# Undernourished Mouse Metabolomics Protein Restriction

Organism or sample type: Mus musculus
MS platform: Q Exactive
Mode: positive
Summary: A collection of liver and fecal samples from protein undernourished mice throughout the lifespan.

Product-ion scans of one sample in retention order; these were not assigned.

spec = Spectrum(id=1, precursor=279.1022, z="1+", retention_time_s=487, peakList=[(57.0720, 0.02), (77.0408, 0.02), (81.0723, 0.03), (85.9303, 0.02), (95.0883, 0.02), (98.8905, 0.02), (149.0282, 0.39), (151.8643, 0.02), (173.0569, 0.06), (177.1454, 0.02), (185.9166, 0.02), (201.0528, 0.34), (212.7520, 0.02), (219.0637, 0.43), (279.1020, 1.00)])

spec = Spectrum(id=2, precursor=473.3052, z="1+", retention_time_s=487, peakList=[(67.0564, 0.02), (89.0415, 0.05), (93.0729, 0.02), (113.8891, 0.02), (117.0370, 0.18), (118.1076, 0.02), (119.0887, 0.02), (145.0329, 0.42), (149.0645, 0.07), (177.0601, 1.00)])

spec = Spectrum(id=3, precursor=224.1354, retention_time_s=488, peakList=[(56.9443, 0.24), (58.0672, 0.13), (60.0829, 0.08), (72.9394, 0.28), (79.0567, 0.21), (90.9506, 0.05), (91.0571, 0.15), (93.0728, 0.58), (95.0521, 0.05), (97.9718, 0.20), (113.9673, 1.00), (119.0529, 0.07), (121.0687, 0.19), (131.9784, 0.20), (141.9631, 0.59), (155.9794, 0.15), (156.9877, 0.06), (159.9741, 0.61), (165.0598, 0.34), (177.9621, 0.07), (200.9788, 0.16), (224.1351, 0.88)])

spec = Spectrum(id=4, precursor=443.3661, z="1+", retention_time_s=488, peakList=[(55.0561, 0.04), (67.0564, 0.07), (69.0721, 0.09), (79.0566, 0.04), (81.0723, 0.21), (83.0880, 0.06), (95.0886, 0.14), (105.0732, 0.03), (107.0892, 0.05), (109.1046, 0.12), (119.0892, 0.05), (123.1206, 0.05), (137.1004, 0.08), (149.1004, 0.12), (163.1170, 0.06), (165.0961, 1.00), (177.0965, 0.06), (189.1336, 0.04), (191.1124, 0.05), (205.1281, 0.09), (425.3533, 0.09), (443.3647, 0.12)])

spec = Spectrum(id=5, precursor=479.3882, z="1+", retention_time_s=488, peakList=[(55.0561, 0.06), (67.0565, 0.06), (69.0720, 0.07), (79.0565, 0.03), (81.0724, 0.20), (83.0881, 0.03), (95.0884, 0.13), (107.0885, 0.04), (109.1046, 0.13), (119.0893, 0.07), (123.1206, 0.07), (137.1005, 0.05), (137.1365, 0.04), (149.1007, 0.10), (163.1161, 0.07), (165.0961, 1.00), (177.0969, 0.06), (191.1118, 0.07), (205.1284, 0.09), (245.7907, 0.03), (425.3534, 0.05), (443.3653, 0.31)])

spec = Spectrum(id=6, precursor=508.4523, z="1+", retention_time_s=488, peakList=[(55.0309, 0.04), (67.0563, 0.04), (81.0723, 0.04), (107.0881, 0.03), (149.1006, 0.20), (165.0961, 1.00), (205.1293, 0.06), (208.2369, 0.04), (245.9766, 0.04), (427.3722, 0.19), (465.7320, 0.04)])

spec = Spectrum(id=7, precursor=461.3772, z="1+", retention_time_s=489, peakList=[(55.0562, 0.05), (57.0719, 0.03), (67.0564, 0.06), (69.0720, 0.08), (81.0724, 0.19), (83.0882, 0.04), (93.0729, 0.03), (95.0884, 0.12), (109.1047, 0.11), (119.0893, 0.05), (121.1053, 0.02), (123.1206, 0.04), (137.1003, 0.08), (137.1370, 0.03), (149.1010, 0.09), (163.1169, 0.07), (165.0961, 1.00), (177.0962, 0.06), (191.1122, 0.05), (205.1289, 0.12), (425.3536, 0.04), (443.3654, 0.13)])

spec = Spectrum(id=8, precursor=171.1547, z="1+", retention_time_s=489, peakList=[(55.0562, 0.20), (57.9079, 0.02), (72.0467, 1.00), (83.0881, 0.29), (89.0737, 0.89), (171.1545, 0.95)])

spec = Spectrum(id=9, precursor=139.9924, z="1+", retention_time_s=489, peakList=[(55.0310, 0.11), (57.9368, 0.20), (58.0672, 1.00), (69.0722, 0.16), (70.0674, 0.19), (72.0830, 0.10), (83.0629, 0.40), (116.9756, 0.85), (123.0953, 0.10)])

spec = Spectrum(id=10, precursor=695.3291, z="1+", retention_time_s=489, peakList=[(112.9904, 0.02), (141.8659, 0.02), (181.8904, 0.02), (431.2371, 0.08), (445.2570, 0.10), (503.2601, 0.03), (504.2670, 0.08), (547.0619, 0.02), (563.2824, 1.00), (695.3286, 0.31)])

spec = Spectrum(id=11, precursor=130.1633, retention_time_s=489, peakList=[(57.0719, 0.08), (74.0259, 0.03), (74.0987, 0.09), (78.0010, 0.10), (84.0831, 0.01), (86.0091, 0.02), (86.0989, 0.02), (87.0067, 0.42), (88.1148, 0.39), (96.0123, 0.03), (111.9712, 0.01), (113.9672, 0.08), (130.1631, 1.00)])

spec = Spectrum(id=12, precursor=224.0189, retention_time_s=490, peakList=[(56.9443, 0.28), (58.0671, 0.17), (60.0828, 0.07), (72.9394, 0.31), (79.0567, 0.23), (90.9504, 0.07), (91.0571, 0.18), (93.0728, 0.69), (96.9405, 0.04), (97.9719, 0.26), (113.9672, 1.00), (119.0531, 0.06), (121.0686, 0.21), (131.9785, 0.21), (137.9685, 0.04), (141.9631, 0.67), (155.9796, 0.15), (159.9741, 0.67), (165.0598, 0.36), (177.9620, 0.09), (182.9910, 0.07), (200.9783, 0.15)])

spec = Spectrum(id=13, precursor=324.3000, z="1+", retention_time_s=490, peakList=[(55.0562, 0.05), (62.0621, 1.00), (67.0565, 0.12), (69.0721, 0.10), (81.0725, 0.15), (93.0728, 0.04), (95.0884, 0.13), (109.1045, 0.06), (324.3012, 0.21)])

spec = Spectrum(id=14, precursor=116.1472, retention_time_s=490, peakList=[(53.0042, 0.01), (57.0718, 0.01), (60.0464, 0.01), (70.0674, 0.04), (72.0830, 0.03), (74.0987, 0.44), (81.0722, 0.03), (98.0994, 0.14), (100.1151, 0.01), (116.1470, 1.00)])

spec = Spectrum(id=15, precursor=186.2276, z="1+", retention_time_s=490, peakList=[(55.0562, 0.02), (57.0720, 0.09), (59.9427, 0.03), (60.9398, 0.02), (63.9843, 0.02), (73.8746, 0.02), (74.0987, 0.03), (100.9702, 0.03), (115.9577, 0.02), (116.9552, 0.04), (116.9756, 0.02), (117.9637, 0.04), (118.9711, 0.14), (119.9788, 0.12), (130.1632, 0.19), (132.9604, 0.02), (134.9667, 0.03), (163.9697, 0.04), (184.1535, 0.02), (186.2274, 1.00)])

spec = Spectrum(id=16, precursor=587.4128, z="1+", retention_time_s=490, peakList=[(55.0562, 0.08), (57.0719, 0.04), (69.0721, 0.18), (81.0724, 0.04), (83.0880, 0.05), (121.0322, 0.03), (123.0479, 0.60), (133.0689, 0.05), (137.0639, 0.04), (149.0278, 0.04), (149.0644, 0.20), (161.0650, 0.04), (163.0803, 0.24), (167.0391, 0.88), (177.0601, 0.16), (177.0962, 0.08), (191.0763, 0.05), (261.1916, 0.04), (263.2087, 0.25), (271.1775, 0.04), (289.1887, 0.32), (307.1998, 1.00)])

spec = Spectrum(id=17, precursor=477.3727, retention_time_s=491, peakList=[(55.0563, 0.07), (67.0564, 0.04), (69.0721, 0.05), (81.0726, 0.12), (83.0879, 0.05), (91.0571, 0.03), (93.0727, 0.04), (95.0885, 0.10), (105.0733, 0.04), (107.0889, 0.04), (109.1049, 0.10), (119.0889, 0.05), (121.1051, 0.03), (135.1216, 0.03), (137.1004, 0.08), (149.1006, 0.06), (155.1525, 0.03), (163.1163, 0.04), (165.0962, 1.00), (191.1125, 0.04), (205.1286, 0.10), (441.3478, 0.03)])

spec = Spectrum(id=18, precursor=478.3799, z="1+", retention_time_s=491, peakList=[(67.0564, 0.03), (81.0723, 0.03), (95.0884, 0.03), (109.1047, 0.04), (119.0890, 0.03), (121.0687, 0.06), (136.0927, 0.10), (137.1004, 0.10), (149.1007, 0.04), (164.0883, 0.25), (165.0962, 1.00), (166.0994, 0.07), (205.1284, 0.08), (402.3260, 0.03), (430.3546, 0.02), (442.3578, 0.10), (460.3690, 0.17), (478.3803, 0.30)])

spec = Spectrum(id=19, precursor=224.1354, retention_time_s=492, peakList=[(56.9442, 0.20), (58.0672, 0.14), (60.0828, 0.07), (72.9394, 0.26), (79.0567, 0.23), (90.9506, 0.05), (91.0571, 0.18), (93.0728, 0.72), (95.0523, 0.05), (97.9718, 0.24), (113.9673, 1.00), (114.9518, 0.05), (119.0529, 0.06), (121.0684, 0.22), (131.9785, 0.21), (141.9631, 0.54), (155.9796, 0.17), (159.9742, 0.71), (165.0597, 0.34), (177.9619, 0.06), (200.9786, 0.17), (224.1349, 0.91)])

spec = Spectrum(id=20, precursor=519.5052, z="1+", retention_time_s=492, peakList=[(57.0719, 0.07), (58.0671, 0.06), (67.0563, 0.08), (69.0719, 0.04), (71.0880, 0.03), (81.0724, 0.34), (83.0880, 0.04), (84.0834, 0.13), (95.0884, 0.11), (110.0634, 0.03), (121.1047, 0.03), (123.1207, 0.70), (135.8704, 0.03), (136.9085, 0.02), (147.8601, 0.02), (166.8566, 0.02), (279.2874, 0.02), (380.3648, 0.03), (415.9660, 0.02), (418.4171, 0.03), (446.4128, 0.19), (519.5044, 1.00)])

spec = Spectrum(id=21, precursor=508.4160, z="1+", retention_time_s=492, peakList=[(55.0563, 0.08), (57.0719, 0.07), (67.0564, 0.07), (69.0721, 0.12), (81.0724, 0.27), (83.0881, 0.05), (93.0727, 0.05), (95.0886, 0.17), (109.1048, 0.16), (123.1208, 0.12), (137.0640, 0.09), (137.1369, 0.05), (149.1003, 0.06), (151.0803, 0.18), (165.0599, 0.08), (165.0963, 0.14), (167.0755, 0.67), (189.0962, 0.10), (203.1123, 0.07), (207.1079, 0.08), (427.3310, 0.22), (445.3447, 1.00)])

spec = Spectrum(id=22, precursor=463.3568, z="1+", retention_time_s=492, peakList=[(55.0562, 0.08), (67.0564, 0.12), (69.0721, 0.15), (81.0724, 0.41), (83.0881, 0.11), (95.0886, 0.29), (97.1043, 0.10), (109.1047, 0.20), (123.0847, 0.07), (123.1206, 0.15), (137.0641, 0.09), (137.1366, 0.10), (151.0802, 0.65), (165.0599, 0.12), (165.0962, 0.36), (167.0756, 1.00), (189.0968, 0.14), (191.1125, 0.07), (207.1081, 0.11), (427.3340, 0.18), (445.3423, 0.68), (463.3532, 0.10)])

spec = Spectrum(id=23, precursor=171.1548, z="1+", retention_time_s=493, peakList=[(55.0562, 0.18), (65.0394, 0.03), (72.0466, 0.91), (83.0881, 0.26), (89.0737, 0.94), (171.1545, 1.00)])

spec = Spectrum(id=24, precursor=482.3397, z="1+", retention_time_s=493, peakList=[(55.0561, 0.04), (57.0355, 0.07), (57.0719, 0.24), (67.0564, 0.06), (69.0722, 0.06), (71.0878, 0.22), (81.0724, 0.06), (83.0881, 0.05), (85.1039, 0.12), (95.0886, 0.11), (97.1043, 0.04), (109.1046, 0.05), (123.1205, 0.03), (210.2218, 0.02), (341.3154, 1.00)])

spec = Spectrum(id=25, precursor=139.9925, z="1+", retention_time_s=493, peakList=[(55.0309, 0.10), (57.9367, 0.20), (58.0672, 1.00), (69.0721, 0.15), (70.0674, 0.21), (83.0629, 0.37), (107.9711, 0.06), (116.9757, 0.80), (123.0953, 0.08), (135.0068, 0.06)])

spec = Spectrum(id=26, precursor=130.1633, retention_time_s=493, peakList=[(57.0719, 0.09), (74.0259, 0.03), (74.0987, 0.11), (78.0012, 0.08), (84.0834, 0.01), (87.0068, 0.37), (88.1148, 0.45), (96.0121, 0.02), (113.9672, 0.09), (130.1632, 1.00)])

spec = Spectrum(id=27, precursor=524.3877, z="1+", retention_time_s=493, peakList=[(60.0829, 0.05), (71.0751, 0.02), (86.0991, 0.27), (104.1103, 0.03), (125.0038, 0.18), (165.0962, 0.04), (184.0792, 1.00), (387.3022, 0.03), (524.3873, 0.05)])

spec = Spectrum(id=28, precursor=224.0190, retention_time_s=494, peakList=[(56.9443, 0.23), (58.0673, 0.13), (60.0828, 0.07), (72.9394, 0.26), (79.0566, 0.18), (90.9505, 0.08), (91.0571, 0.16), (93.0728, 0.74), (95.0521, 0.06), (97.9720, 0.22), (102.9515, 0.05), (113.9673, 1.00), (114.9515, 0.06), (119.0528, 0.07), (121.0688, 0.25), (131.9784, 0.17), (141.9630, 0.47), (155.9796, 0.16), (159.9742, 0.59), (165.0598, 0.38), (177.9621, 0.08), (200.9781, 0.12)])

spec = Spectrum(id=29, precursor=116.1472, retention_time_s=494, peakList=[(70.0674, 0.03), (72.0832, 0.04), (74.0987, 0.45), (79.0564, 0.01), (81.0725, 0.02), (98.0995, 0.17), (100.1152, 0.02), (116.1471, 1.00)])

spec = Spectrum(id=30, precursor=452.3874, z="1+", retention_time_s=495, peakList=[(69.0722, 0.03), (81.0725, 0.11), (95.0884, 0.02), (109.0681, 0.06), (137.0640, 1.00), (163.0793, 0.02), (177.0023, 0.03), (177.0964, 0.07), (178.0636, 0.03), (179.0664, 0.02), (205.0452, 0.02), (227.8134, 0.02), (252.2256, 0.02), (293.2943, 0.03), (307.8982, 0.03), (313.9980, 0.02), (399.3385, 0.04), (417.3476, 0.19)])

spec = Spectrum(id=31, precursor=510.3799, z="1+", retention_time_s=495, peakList=[(57.0720, 0.38), (69.0721, 0.07), (71.0877, 0.26), (81.0725, 0.16), (83.0881, 0.08), (85.1039, 0.15), (95.0886, 0.32), (109.1047, 0.14), (111.9416, 0.07), (118.9831, 0.06), (123.1200, 0.11), (137.1373, 0.08), (149.1007, 0.20), (151.0802, 0.08), (171.9368, 0.06), (191.1619, 0.07), (239.2445, 0.23), (278.6899, 0.07), (299.0648, 0.07), (313.2836, 1.00), (331.2938, 0.19), (406.0181, 0.07)])

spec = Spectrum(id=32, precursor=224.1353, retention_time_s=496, peakList=[(56.9443, 0.25), (58.0672, 0.14), (60.0828, 0.07), (72.9393, 0.31), (79.0566, 0.19), (90.9503, 0.06), (91.0572, 0.18), (93.0728, 0.62), (97.9718, 0.23), (113.9673, 1.00), (114.9519, 0.05), (119.0529, 0.06), (121.0687, 0.23), (131.9784, 0.26), (141.9630, 0.63), (155.9792, 0.12), (156.9871, 0.05), (159.9742, 0.76), (165.0597, 0.35), (177.9622, 0.11), (200.9789, 0.17), (224.1350, 0.84)])

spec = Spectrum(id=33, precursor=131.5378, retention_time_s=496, peakList=[(69.0722, 0.03), (72.0830, 0.04), (79.0015, 0.06), (86.0634, 0.02), (86.0991, 1.00), (88.0070, 0.92), (88.1148, 0.03), (89.1180, 0.04), (91.0321, 0.03), (97.0126, 0.45), (111.0236, 0.02), (115.9677, 0.14), (116.9750, 0.06)])

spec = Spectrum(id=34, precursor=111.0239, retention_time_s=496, peakList=[(69.0468, 0.08), (69.9084, 0.05), (70.0675, 0.84), (87.0068, 0.12), (88.0070, 1.00), (88.9925, 0.06), (93.0477, 0.12), (97.0126, 0.45)])

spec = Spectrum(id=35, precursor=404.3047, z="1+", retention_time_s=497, peakList=[(95.0887, 0.05), (105.0733, 0.03), (107.0523, 0.04), (121.0687, 0.02), (122.0765, 0.08), (123.0843, 0.09), (135.0843, 0.04), (150.0722, 0.17), (151.0801, 1.00), (152.0880, 0.09), (164.0881, 0.04), (173.1015, 0.05), (177.0963, 0.03), (187.1174, 0.04), (189.0964, 0.03), (191.1126, 0.15), (358.2971, 0.03), (386.2932, 0.11), (404.3041, 0.74)])

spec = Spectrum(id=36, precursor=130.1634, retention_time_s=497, peakList=[(57.0719, 0.09), (60.0466, 0.01), (70.0674, 0.01), (74.0258, 0.02), (74.0987, 0.11), (78.0012, 0.07), (84.0834, 0.02), (85.0676, 0.01), (86.0992, 0.02), (87.0068, 0.28), (88.1148, 0.44), (96.0124, 0.01), (113.9673, 0.05), (130.1632, 1.00)])

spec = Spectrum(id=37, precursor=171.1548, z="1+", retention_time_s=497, peakList=[(55.0562, 0.22), (72.0466, 0.81), (83.0882, 0.29), (89.0737, 0.83), (100.1150, 0.04), (105.0449, 0.03), (171.1545, 1.00)])

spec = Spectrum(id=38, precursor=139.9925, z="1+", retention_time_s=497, peakList=[(54.9489, 0.06), (55.0311, 0.09), (57.9368, 0.21), (58.0672, 1.00), (69.0720, 0.17), (70.0673, 0.23), (72.0830, 0.14), (83.0630, 0.42), (116.9756, 0.70), (123.0952, 0.08)])

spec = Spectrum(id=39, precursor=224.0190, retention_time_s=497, peakList=[(56.9443, 0.19), (58.0671, 0.13), (60.0828, 0.09), (72.9394, 0.26), (79.0567, 0.20), (90.9504, 0.06), (91.0571, 0.14), (93.0729, 0.60), (97.9718, 0.25), (113.9673, 1.00), (118.9463, 0.05), (119.0528, 0.06), (121.0687, 0.18), (131.9785, 0.23), (137.9689, 0.05), (141.9631, 0.52), (155.9795, 0.12), (156.9881, 0.05), (159.9742, 0.64), (165.0599, 0.33), (177.9620, 0.07), (200.9790, 0.14)])

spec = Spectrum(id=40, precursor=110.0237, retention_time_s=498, peakList=[(78.0012, 0.21), (87.0068, 1.00), (96.0123, 0.05)])

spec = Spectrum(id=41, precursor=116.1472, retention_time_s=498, peakList=[(55.0562, 0.01), (57.0719, 0.01), (58.0671, 0.01), (60.0464, 0.01), (70.0672, 0.04), (72.0830, 0.03), (74.0987, 0.43), (81.0724, 0.02), (98.0743, 0.01), (98.0995, 0.20), (100.1150, 0.02), (116.1470, 1.00)])

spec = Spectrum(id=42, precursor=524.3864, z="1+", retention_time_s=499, peakList=[(57.0719, 0.04), (60.0828, 0.16), (71.0752, 0.05), (71.0879, 0.02), (86.0991, 0.53), (98.9872, 0.03), (104.1102, 1.00), (125.0038, 0.28), (165.0965, 0.02), (184.0790, 0.93), (461.3777, 0.02), (506.3767, 0.08), (524.3866, 0.34)])

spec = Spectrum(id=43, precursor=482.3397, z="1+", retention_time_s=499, peakList=[(55.0562, 0.03), (57.0354, 0.05), (57.0719, 0.27), (62.0622, 0.36), (67.0564, 0.05), (69.0722, 0.05), (71.0878, 0.15), (81.0725, 0.04), (83.0878, 0.03), (85.1037, 0.10), (95.0885, 0.08), (97.1042, 0.02), (98.9873, 0.08), (109.1046, 0.05), (155.0152, 0.04), (178.0464, 0.02), (216.0697, 0.04), (310.3202, 0.15), (341.3153, 1.00), (421.2833, 0.09), (464.3273, 0.05), (482.3357, 0.03)])

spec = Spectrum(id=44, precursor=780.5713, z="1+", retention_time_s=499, peakList=[(55.0562, 0.03), (67.0564, 0.24), (69.0721, 0.03), (81.0724, 0.12), (83.0516, 0.05), (83.0882, 0.04), (91.0570, 0.04), (93.0731, 0.03), (99.1001, 0.03), (105.0732, 0.08), (105.8713, 0.03), (107.0890, 0.13), (109.1046, 1.00), (123.1207, 0.10), (127.1157, 0.80), (133.1056, 0.26), (151.1164, 0.14), (169.1273, 0.21), (187.1388, 0.58), (373.2671, 0.03), (673.6088, 0.03), (686.6242, 0.03)])

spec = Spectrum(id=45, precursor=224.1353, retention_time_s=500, peakList=[(56.9443, 0.20), (58.0671, 0.11), (60.0828, 0.06), (72.9394, 0.23), (73.0669, 0.04), (79.0567, 0.15), (90.9503, 0.05), (91.0570, 0.14), (93.0728, 0.54), (97.9718, 0.21), (113.9673, 1.00), (118.9463, 0.04), (119.0529, 0.05), (121.0685, 0.14), (131.9785, 0.17), (141.9630, 0.56), (155.9795, 0.13), (159.9741, 0.59), (165.0598, 0.29), (177.9618, 0.07), (200.9788, 0.12), (224.1350, 0.77)])

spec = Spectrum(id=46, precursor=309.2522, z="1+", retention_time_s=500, peakList=[(55.0562, 0.21), (67.0564, 0.43), (69.0720, 0.15), (71.0877, 0.61), (79.0567, 0.33), (81.0723, 0.43), (83.0516, 0.11), (91.0570, 0.20), (93.0728, 0.51), (95.0886, 0.32), (97.0680, 0.11), (99.0835, 0.47), (105.0731, 0.18), (107.0889, 0.34), (119.0893, 0.12), (121.1048, 0.17), (135.1209, 0.42), (149.1369, 0.14), (151.1165, 0.24), (161.1375, 0.18), (179.1485, 1.00), (277.2248, 0.69)])

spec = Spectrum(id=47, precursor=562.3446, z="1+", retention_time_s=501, peakList=[(60.0827, 0.03), (71.0752, 0.03), (86.0990, 0.21), (104.1102, 1.00), (503.2683, 0.23), (562.3431, 0.19)])

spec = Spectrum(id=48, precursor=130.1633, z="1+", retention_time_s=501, peakList=[(57.0719, 0.08), (59.0603, 0.01), (70.0675, 0.01), (74.0259, 0.02), (74.0987, 0.11), (78.0012, 0.05), (84.0836, 0.02), (86.0091, 0.01), (86.0989, 0.01), (87.0067, 0.24), (88.1148, 0.39), (96.0121, 0.01), (113.9670, 0.05), (130.1631, 1.00)])

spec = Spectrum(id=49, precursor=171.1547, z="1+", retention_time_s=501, peakList=[(55.0562, 0.19), (62.0930, 0.02), (72.0467, 0.92), (83.0880, 0.29), (84.9556, 0.03), (89.0737, 0.84), (100.1149, 0.04), (171.1545, 1.00)])

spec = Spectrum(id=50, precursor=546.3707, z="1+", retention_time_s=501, peakList=[(57.0721, 0.04), (71.0752, 0.03), (81.0723, 0.07), (86.0992, 0.19), (104.1102, 1.00), (123.1210, 0.06), (146.9867, 0.15), (341.3152, 0.08), (454.9517, 0.03), (487.2950, 0.42), (546.3676, 0.26)])

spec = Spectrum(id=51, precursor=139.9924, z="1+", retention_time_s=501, peakList=[(55.0311, 0.11), (57.9369, 0.12), (58.0671, 1.00), (69.0721, 0.10), (70.0672, 0.19), (72.0830, 0.11), (83.0629, 0.35), (98.0872, 0.07), (116.9756, 0.54), (123.0959, 0.08)])

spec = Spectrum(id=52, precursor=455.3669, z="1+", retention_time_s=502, peakList=[(55.0563, 0.45), (69.0722, 1.00), (81.0723, 0.58), (83.0879, 0.34), (91.0571, 0.21), (93.0729, 0.32), (95.0884, 0.67), (105.0726, 0.31), (107.0888, 0.59), (109.1046, 0.53), (115.0402, 0.82), (119.0897, 0.28), (121.1048, 0.43), (125.0562, 0.21), (135.1209, 0.21), (147.1216, 0.31), (159.0858, 0.31), (159.1216, 0.22), (185.1384, 0.31), (239.2159, 0.23), (275.1734, 0.24), (437.3530, 0.39)])

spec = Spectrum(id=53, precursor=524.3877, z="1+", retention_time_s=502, peakList=[(57.0718, 0.03), (60.0828, 0.14), (71.0751, 0.04), (86.0991, 0.47), (104.1102, 1.00), (125.0037, 0.26), (184.0790, 0.94), (506.3737, 0.10), (524.3870, 0.42)])

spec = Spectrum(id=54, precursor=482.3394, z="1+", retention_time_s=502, peakList=[(55.0562, 0.03), (57.0354, 0.04), (57.0719, 0.18), (62.0622, 0.24), (67.0564, 0.03), (69.0720, 0.02), (71.0878, 0.13), (81.0724, 0.05), (83.0882, 0.04), (85.1037, 0.09), (95.0885, 0.06), (97.1042, 0.03), (98.9872, 0.04), (109.1048, 0.02), (155.0151, 0.05), (216.0699, 0.04), (310.3200, 0.09), (341.3152, 1.00), (421.2846, 0.07), (464.3279, 0.07), (482.3392, 0.02)])

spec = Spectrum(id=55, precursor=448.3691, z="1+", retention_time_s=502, peakList=[(67.0564, 0.02), (81.0724, 0.04), (89.0624, 0.02), (95.0887, 0.07), (107.0527, 0.03), (109.1048, 0.02), (122.0763, 0.06), (123.0842, 0.09), (137.0641, 0.02), (150.0723, 0.17), (151.0800, 1.00), (152.0876, 0.06), (189.0968, 0.09), (191.1126, 0.19), (203.1131, 0.03), (400.3477, 0.02), (412.3461, 0.09), (430.3574, 0.29), (448.3683, 0.42)])

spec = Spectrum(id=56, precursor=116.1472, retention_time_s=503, peakList=[(55.0562, 0.01), (56.0515, 0.01), (57.0719, 0.01), (60.0465, 0.01), (70.0674, 0.04), (71.0876, 0.02), (72.0830, 0.03), (74.0987, 0.47), (81.0723, 0.03), (98.0995, 0.24), (100.1153, 0.02), (116.1470, 1.00)])

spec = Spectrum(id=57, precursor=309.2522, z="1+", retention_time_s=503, peakList=[(55.0562, 0.22), (67.0564, 0.43), (69.0721, 0.31), (79.0568, 0.25), (81.0359, 0.44), (81.0723, 0.33), (91.0570, 0.13), (93.0727, 0.30), (95.0520, 0.22), (95.0886, 0.22), (99.0835, 0.15), (105.0731, 0.18), (107.0890, 0.15), (109.1047, 0.14), (119.0891, 0.12), (133.1054, 0.12), (147.1212, 0.12), (151.1165, 0.36), (161.1374, 0.14), (179.1486, 0.20), (203.1343, 0.11), (277.2244, 1.00)])

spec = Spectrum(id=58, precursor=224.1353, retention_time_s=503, peakList=[(56.9442, 0.21), (58.0671, 0.08), (60.0829, 0.05), (72.9394, 0.26), (74.9552, 0.05), (79.0566, 0.16), (90.9504, 0.06), (91.0570, 0.11), (93.0728, 0.47), (97.9718, 0.22), (102.9514, 0.05), (113.9673, 1.00), (119.0527, 0.05), (121.0687, 0.18), (131.9784, 0.21), (141.9631, 0.49), (155.9798, 0.18), (159.9742, 0.63), (165.0598, 0.28), (177.9621, 0.07), (200.9788, 0.17), (224.1351, 0.69)])

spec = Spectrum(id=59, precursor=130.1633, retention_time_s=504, peakList=[(57.0719, 0.09), (64.0526, 0.01), (74.0259, 0.02), (74.0987, 0.11), (78.0012, 0.07), (86.0087, 0.01), (86.0992, 0.01), (87.0068, 0.28), (88.1148, 0.38), (96.0121, 0.02), (113.9672, 0.07), (130.1632, 1.00)])

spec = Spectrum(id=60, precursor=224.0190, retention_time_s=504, peakList=[(56.9442, 0.20), (58.0672, 0.10), (60.0828, 0.05), (72.9394, 0.26), (79.0567, 0.18), (90.9505, 0.06), (91.0569, 0.15), (93.0727, 0.58), (97.9717, 0.23), (113.9672, 1.00), (118.9464, 0.05), (119.0528, 0.07), (121.0684, 0.19), (131.9784, 0.21), (141.9631, 0.56), (155.9797, 0.16), (156.9871, 0.04), (159.9742, 0.66), (165.0597, 0.28), (177.9618, 0.07), (182.9908, 0.04), (200.9791, 0.18)])
